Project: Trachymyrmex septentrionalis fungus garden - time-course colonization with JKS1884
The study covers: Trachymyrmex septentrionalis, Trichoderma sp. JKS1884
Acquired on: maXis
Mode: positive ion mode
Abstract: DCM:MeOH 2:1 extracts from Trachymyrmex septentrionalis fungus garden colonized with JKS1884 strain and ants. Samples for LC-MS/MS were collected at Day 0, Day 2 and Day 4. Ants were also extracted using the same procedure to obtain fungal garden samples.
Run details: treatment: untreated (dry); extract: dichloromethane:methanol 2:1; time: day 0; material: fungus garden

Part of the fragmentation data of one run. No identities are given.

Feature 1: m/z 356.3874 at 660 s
strong (>30%): 354.407 300.325
medium (5-30%): 301.330 282.315
weak (<5%): 310.346

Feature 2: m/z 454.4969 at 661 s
strong (>30%): 452.519 300.324 282.317 284.333
medium (5-30%): 283.321 338.372 301.339 328.359 184.212 282.281 284.288 310.336 268.285 115.965 264.976
weak (<5%): 168.039 278.099

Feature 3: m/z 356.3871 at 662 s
strong (>30%): 354.409 300.325
medium (5-30%): 301.328 282.314
weak (<5%): 302.334

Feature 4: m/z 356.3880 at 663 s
strong (>30%): 354.409 300.325
medium (5-30%): 301.329 282.316
weak (<5%): 310.344

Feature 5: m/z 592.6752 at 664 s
strong (>30%): 592.672
medium (5-30%): 590.658 293.131
weak (<5%): 310.311 284.330 224.090 95.086 238.132 311.297 312.359 323.211 589.494 119.961 285.343

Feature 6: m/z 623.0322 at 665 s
strong (>30%): 539.997 623.034 558.020 477.991
medium (5-30%): 475.986 455.980 287.950 415.980 621.410 413.981 331.962 373.964 290.926 351.952 311.946 435.986 267.934 541.006

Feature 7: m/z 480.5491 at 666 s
strong (>30%): 480.546
medium (5-30%): 478.540 200.242 137.974 352.348
weak (<5%): 172.005 263.130 228.270 309.284 211.156

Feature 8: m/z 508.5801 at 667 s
strong (>30%): 508.579
medium (5-30%): 506.576 242.288 356.390 298.342 506.349 440.206 300.294 322.173 283.269
weak (<5%): 217.045

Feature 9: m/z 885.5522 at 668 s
strong (>30%): 885.551
medium (5-30%): 575.266
weak (<5%): 370.185 745.669 757.623 447.230 213.122 167.100 352.243 108.050 233.113 319.217 869.551 277.137 590.463 853.563

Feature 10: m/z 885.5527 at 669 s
strong (>30%): 885.553
medium (5-30%): 825.547 252.161 575.279 201.166 467.356 628.335 309.128 489.394 339.179 827.515 797.637
weak (<5%): 430.121 195.102 393.273 277.228

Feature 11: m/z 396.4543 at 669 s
strong (>30%): 396.454
medium (5-30%): 284.326 320.184 380.420 159.115 217.034 147.115 225.018 251.118 179.066 377.224 107.083 179.015 170.993 174.990 97.100

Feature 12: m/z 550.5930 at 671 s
strong (>30%): 550.595
medium (5-30%): 267.263 494.011 408.459 340.409 438.418 296.289 95.014 205.055 281.302 548.469
weak (<5%): 109.028 133.977 298.314 358.069 268.276 297.293

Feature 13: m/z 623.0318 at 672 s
strong (>30%): 540.009 623.029 477.992 558.012
medium (5-30%): 475.999 621.419 292.925 413.982 415.975 455.990 353.958 393.966 331.961 311.941 195.104 274.931 226.971 287.944

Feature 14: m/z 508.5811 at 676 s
strong (>30%): 508.579
medium (5-30%): 284.326 256.302
weak (<5%): 506.571 244.996 465.252 181.052 338.343 505.329 254.284 123.059 307.156

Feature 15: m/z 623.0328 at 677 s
strong (>30%): 623.032 540.002
medium (5-30%): 477.990 475.999 393.978 455.989 558.012 621.430 415.973 620.449 395.964 457.979 353.965 331.953 332.940 416.967 411.980 354.945

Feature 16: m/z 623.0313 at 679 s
strong (>30%): 477.988 540.009 623.030 558.021 475.991 393.970 415.977 289.944 455.987
medium (5-30%): 540.982 333.959 373.959 621.425 282.290 394.961 287.918 457.985 292.927

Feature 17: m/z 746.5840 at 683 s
strong (>30%): 678.596 679.594
medium (5-30%): 318.215 680.608 452.366 109.106 235.208 258.245 618.248 366.199 135.118 319.225 339.241 353.234 523.397 167.051 301.213 335.192

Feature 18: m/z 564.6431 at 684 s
strong (>30%): 564.643
medium (5-30%): 310.310 282.277 283.281
weak (<5%): 281.297 299.306 309.326 327.336 311.315 284.327 562.618 312.347 285.329 310.260 561.366 117.966 251.045 548.582

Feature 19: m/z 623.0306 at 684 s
strong (>30%): 540.005 623.037 558.008 475.989 477.994
medium (5-30%): 455.992 289.940 621.427 133.983 393.966 541.008 329.952 413.985 415.972 478.993 331.946 333.957 267.941

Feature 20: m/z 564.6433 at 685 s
strong (>30%): 564.643 282.278 310.308
medium (5-30%): 299.305 283.280 311.311 327.333
weak (<5%): 281.294 309.326 300.304 312.358 284.323 328.346 547.561 284.297

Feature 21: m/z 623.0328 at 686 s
strong (>30%): 540.009 623.034 393.973 558.018 477.984
medium (5-30%): 331.958 289.949 475.993 351.959 455.987 621.440 541.010 290.935 287.948 237.105 413.976 311.943 621.346

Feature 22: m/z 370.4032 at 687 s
strong (>30%): 282.314 300.326
medium (5-30%): 283.321 284.329 370.404 240.266 301.327 226.252 302.338 268.297 368.415
weak (<5%): 142.160 184.206 285.336 269.308 198.221 156.174 216.233

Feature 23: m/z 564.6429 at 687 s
strong (>30%): 564.644 282.279 310.309
medium (5-30%): 283.283 299.305 309.327 311.315 327.340 281.294
weak (<5%): 310.267 284.328 300.305 328.341 562.634 312.315 256.304 284.287

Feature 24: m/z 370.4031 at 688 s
strong (>30%): 282.316 300.324
medium (5-30%): 283.318 370.400 284.329 301.329 268.302 198.221
weak (<5%): 368.426 212.239 240.271 156.176 326.387 142.159 170.190 255.287

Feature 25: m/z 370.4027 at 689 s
strong (>30%): 282.315 300.325
medium (5-30%): 283.317 301.328 370.405 284.328 268.302 184.209 254.287
weak (<5%): 368.425 216.233 212.234 240.273 114.129 156.176 326.380 285.336 198.221

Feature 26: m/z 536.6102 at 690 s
strong (>30%): 536.611
medium (5-30%): 300.326 282.278
weak (<5%): 284.328 283.279 299.309 220.105 307.113 403.007 253.041 448.258 534.599 280.300 291.222 264.277 324.334 282.317 309.276

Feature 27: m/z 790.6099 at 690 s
strong (>30%): 722.628 723.628
medium (5-30%): 420.264 724.630 722.498
weak (<5%): 720.599 279.159 235.088 723.550 402.991 162.100 212.006 576.483 578.472

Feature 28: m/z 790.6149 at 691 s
strong (>30%): 722.626 723.627
medium (5-30%): 420.272 724.639
weak (<5%): 421.276 787.560 402.251 340.268 722.753

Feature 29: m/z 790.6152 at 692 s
strong (>30%): 722.625 723.630
medium (5-30%): 420.268 724.639 421.269 722.563
weak (<5%): 420.216 725.609 402.253

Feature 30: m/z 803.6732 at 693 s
strong (>30%): 803.672
weak (<5%): 722.640 94.956 734.665 412.200 358.131 162.010 243.083 215.992 328.134 549.452 357.172 404.240 124.084 547.431 484.368 736.663 319.221

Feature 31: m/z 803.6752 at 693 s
strong (>30%): 803.676
weak (<5%): 734.661 195.097 271.129 735.671 368.192 737.504 734.565 757.611 250.014 375.291 258.064 236.046 224.044 295.189 302.161 722.648 480.304

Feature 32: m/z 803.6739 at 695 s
strong (>30%): 803.673
weak (<5%): 734.656 531.439 686.504 249.108 110.037 507.450 115.057 251.058 722.612 141.102 338.242 735.651 242.051 137.144 203.010 671.476 351.149

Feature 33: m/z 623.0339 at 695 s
strong (>30%): 623.036 540.004 393.968 477.994
medium (5-30%): 558.013 455.992 413.975 541.002 621.425 457.977 478.984 290.925 475.989 288.924 349.966 195.970 111.119 559.024

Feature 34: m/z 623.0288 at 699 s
strong (>30%): 540.001 623.033 477.991 558.012
medium (5-30%): 455.999 621.412 331.957 413.976 475.988 289.944 287.946 457.984 414.967 541.005 269.934 393.962 270.974 620.636

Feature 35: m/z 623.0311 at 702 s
strong (>30%): 540.007 623.032 477.984 558.017 415.961
medium (5-30%): 541.010 475.991 331.948 393.961 289.940 269.935 456.001 371.969 373.972 146.005 125.994 351.971 621.422

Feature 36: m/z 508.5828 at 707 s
strong (>30%): 508.579
weak (<5%): 256.301 115.966 284.330 254.282 199.036 284.268 249.119 192.175 285.336

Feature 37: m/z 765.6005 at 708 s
strong (>30%): 451.354 191.068 452.356
medium (5-30%): 523.372 317.280 175.114 635.475 411.360 299.280 337.232 765.605 393.354 636.471 205.079 157.100 748.600 467.363 451.311

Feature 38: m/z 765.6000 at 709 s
strong (>30%): 451.355 337.234 191.067
medium (5-30%): 635.462 523.368 452.355 317.283 636.466 175.112 177.126 215.178 393.354 765.598 119.050 207.101 411.360 510.366 157.101

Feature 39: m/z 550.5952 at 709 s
strong (>30%): 550.591
medium (5-30%): 356.387 314.306 190.056 534.585 284.326 289.171 123.120 133.973
weak (<5%): 283.281 408.424 311.108 298.308 115.961

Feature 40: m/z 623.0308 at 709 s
strong (>30%): 540.007 623.036 558.012 477.989
medium (5-30%): 393.974 331.953 455.986 476.009 290.924 415.974 541.018 351.965 413.993 493.990 391.980 620.633 247.927 204.970

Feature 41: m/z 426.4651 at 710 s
strong (>30%): 338.382 300.325 356.386 426.465 272.295 339.376
medium (5-30%): 282.318 424.488 340.393 357.389 324.365 356.353 296.338 302.335 156.178 111.122 175.120 184.214

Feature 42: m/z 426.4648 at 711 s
strong (>30%): 338.379 300.323 356.389
medium (5-30%): 339.381 424.483 272.293 301.332 282.315 356.352 357.392 338.340 370.402 340.384 268.298 156.181 142.159
weak (<5%): 283.313 282.260

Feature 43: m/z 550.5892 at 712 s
strong (>30%): 284.333 267.259 272.299 534.600 291.272 212.214 298.338 548.597 515.284 115.969 548.563 176.063 340.399 320.144 303.154 371.934 548.234

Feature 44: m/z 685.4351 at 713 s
strong (>30%): 685.443
medium (5-30%): 229.079 683.633 253.105 423.172 307.223 530.515 343.097

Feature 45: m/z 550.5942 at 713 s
strong (>30%): 550.591
medium (5-30%): 548.340 298.316 314.307 296.295 284.322 151.070
weak (<5%): 349.278 225.074 517.372 300.329 483.340 267.263 334.063 226.982 270.308 340.377 254.289

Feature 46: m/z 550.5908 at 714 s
strong (>30%): 550.591
medium (5-30%): 272.294 296.333 150.098 506.487 314.294
weak (<5%): 264.101 223.068 311.355 548.562 179.074 356.399 547.558 320.226 296.254 296.306

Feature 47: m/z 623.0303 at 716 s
strong (>30%): 623.035 540.006 478.002 558.018
medium (5-30%): 331.952 475.995 287.947 289.941 455.993 415.972 329.962 413.978 393.980 620.635 353.956 541.015 204.972 269.935

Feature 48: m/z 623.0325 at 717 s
strong (>30%): 540.008 623.035 558.011
medium (5-30%): 477.991 475.996 541.006 621.425 455.993 331.963 391.968 620.414 393.977 289.941 457.976 100.000 539.870 247.937 415.976

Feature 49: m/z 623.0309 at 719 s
strong (>30%): 540.009 623.027 477.990 558.018
medium (5-30%): 475.991 621.417 455.990 415.976 331.960 457.981 353.953 393.973 204.977 300.289 309.950 340.357 351.974 371.972

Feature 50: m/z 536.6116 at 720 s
strong (>30%): 536.611
medium (5-30%): 300.329 282.283
weak (<5%): 284.328 301.323 283.298 285.333 326.823 343.822 267.266 451.495 273.790 252.087 160.976 191.179 336.797 391.194 426.797

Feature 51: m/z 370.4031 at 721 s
strong (>30%): 282.316 300.324
medium (5-30%): 283.316 370.407 284.327 368.424 301.326 338.377 198.226 212.236 268.297 156.178 226.250 157.176
weak (<5%): 142.154 302.338 327.375 240.286

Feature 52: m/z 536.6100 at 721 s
strong (>30%): 536.610
medium (5-30%): 300.327 284.333
weak (<5%): 282.280 426.789 282.310 310.313 387.182 366.403 295.297 163.119 311.305 270.324 381.814 249.105 350.976 211.099 225.033

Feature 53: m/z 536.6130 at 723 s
strong (>30%): 536.613
medium (5-30%): 300.326 284.333
weak (<5%): 301.331 282.279 363.785 281.295 256.310 534.575 312.369 161.100 299.309 165.131 445.806 377.221 239.247 283.262 217.810

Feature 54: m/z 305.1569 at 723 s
strong (>30%): 305.157
medium (5-30%): 212.239 98.069
weak (<5%): 218.122 135.082 287.140 303.173 206.155 203.072 121.061 166.971 222.180

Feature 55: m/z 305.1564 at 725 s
strong (>30%): 305.156
medium (5-30%): 212.229
weak (<5%): 303.130 136.115 112.081 259.134 303.323 303.165 208.170 180.143 234.122

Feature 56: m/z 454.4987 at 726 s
strong (>30%): 452.517 300.325
medium (5-30%): 301.324 282.316 284.334 285.332 328.375 284.316 226.252 109.106 452.216 435.175 146.153 184.895 253.135 198.229 199.152 269.137

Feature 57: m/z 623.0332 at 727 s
strong (>30%): 623.031 540.008 477.987 558.021
medium (5-30%): 455.986 476.000 393.970 415.972 413.972 541.002 331.954 351.963 289.944 478.989 391.976 329.959 333.948 354.941

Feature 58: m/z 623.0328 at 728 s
strong (>30%): 540.004 623.032 477.988 558.015
medium (5-30%): 475.993 393.971 455.988 413.979 331.953 541.001 415.972 351.963 395.968 291.937 457.975 289.939 269.935 411.982

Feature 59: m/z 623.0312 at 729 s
strong (>30%): 623.032 540.006 477.988 558.016 475.994
medium (5-30%): 393.968 455.988 415.972 541.004 413.978 331.958 457.980 351.957 287.946 559.026 289.945 478.986 621.420

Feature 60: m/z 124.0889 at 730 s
strong (>30%): 124.088 122.098
medium (5-30%): 107.063 121.092 112.044 122.162 110.081 106.068

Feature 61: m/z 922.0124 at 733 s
strong (>30%): 922.009
medium (5-30%): 226.950 362.922
weak (<5%): 430.915 216.922 158.963 378.896 524.840 456.836 174.951 790.001 200.957 514.889 278.215 453.960 514.798 756.597 592.812

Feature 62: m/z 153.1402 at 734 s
strong (>30%): 153.141
medium (5-30%): 96.079 137.111 95.065 97.068 111.096 136.086 99.093
weak (<5%): 125.111 151.122 123.103 98.082

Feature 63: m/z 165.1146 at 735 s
strong (>30%): 124.089 107.062
medium (5-30%): 163.102 108.069 148.087 125.085 109.082 122.074 123.082 148.049 121.090 149.082 163.055 106.071 137.107
weak (<5%): 120.085 120.973 140.959

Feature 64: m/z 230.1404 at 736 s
strong (>30%): 230.140 124.089 148.088
medium (5-30%): 189.114 107.063 149.084 172.088
weak (<5%): 108.066 125.096 173.090 104.054 190.105 213.114 131.064 228.125 187.092 174.105 121.082

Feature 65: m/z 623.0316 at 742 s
strong (>30%): 540.005 623.033 477.988 558.016
medium (5-30%): 393.970 475.994 455.989 413.975 415.970 331.952 541.009 457.981 351.962 289.943 353.955 373.963
weak (<5%): 290.926 309.949

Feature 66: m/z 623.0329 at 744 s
strong (>30%): 623.032 540.006 477.988 558.016
medium (5-30%): 475.992 393.970 455.987 413.977 415.971 331.953 541.009 351.958 457.984 289.944
weak (<5%): 287.947 291.939 373.962 395.962

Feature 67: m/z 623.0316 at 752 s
strong (>30%): 540.006 623.033 477.989 558.017
medium (5-30%): 393.971 475.993 455.987 415.972 413.976 331.954 351.959 541.009 457.985 289.943
weak (<5%): 353.956 291.939 395.967 287.948

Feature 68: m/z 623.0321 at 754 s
strong (>30%): 540.006 623.033 477.990 558.016
medium (5-30%): 475.992 393.970 455.987 415.971 413.975 541.008 331.953 351.958 289.944 457.983
weak (<5%): 373.964 353.955 478.992 395.967

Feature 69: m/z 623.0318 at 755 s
strong (>30%): 623.031 540.005 477.989 558.017
medium (5-30%): 475.993 393.969 455.987 415.972 541.009 413.977 331.954 351.960 289.943 457.984 353.955
weak (<5%): 290.926 291.938 311.948

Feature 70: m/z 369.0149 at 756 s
strong (>30%): 124.090 220.906 365.208 99.017 319.999 316.897 266.920 325.852 269.992 282.882 217.979 202.107 138.013

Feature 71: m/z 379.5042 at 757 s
strong (>30%): 133.971 151.981
medium (5-30%): 113.966 258.919 115.963 373.979 331.220 353.956 131.975 204.988 149.991 304.863 271.942 316.862 331.951 309.959 247.937 332.861

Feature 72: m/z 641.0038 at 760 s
strong (>30%): 602.019
medium (5-30%): 622.020 406.797 603.008 641.001 623.026 483.804 170.930 352.953 359.210 548.838 224.946 269.899 533.392 431.107 580.121 242.185 289.988

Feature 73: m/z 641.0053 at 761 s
strong (>30%): 602.024
medium (5-30%): 622.024 603.030 641.009 250.934 493.128 540.005 582.032 278.861 619.952 547.422 537.104 604.042 516.769 448.880 589.357 461.922 518.004

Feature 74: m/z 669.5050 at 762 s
strong (>30%): 622.033
medium (5-30%): 623.030 602.026 540.007 582.026
weak (<5%): 603.033 648.992 624.024 588.117 380.885 630.477 641.004 597.785 558.017 173.000 504.840 628.969 522.880
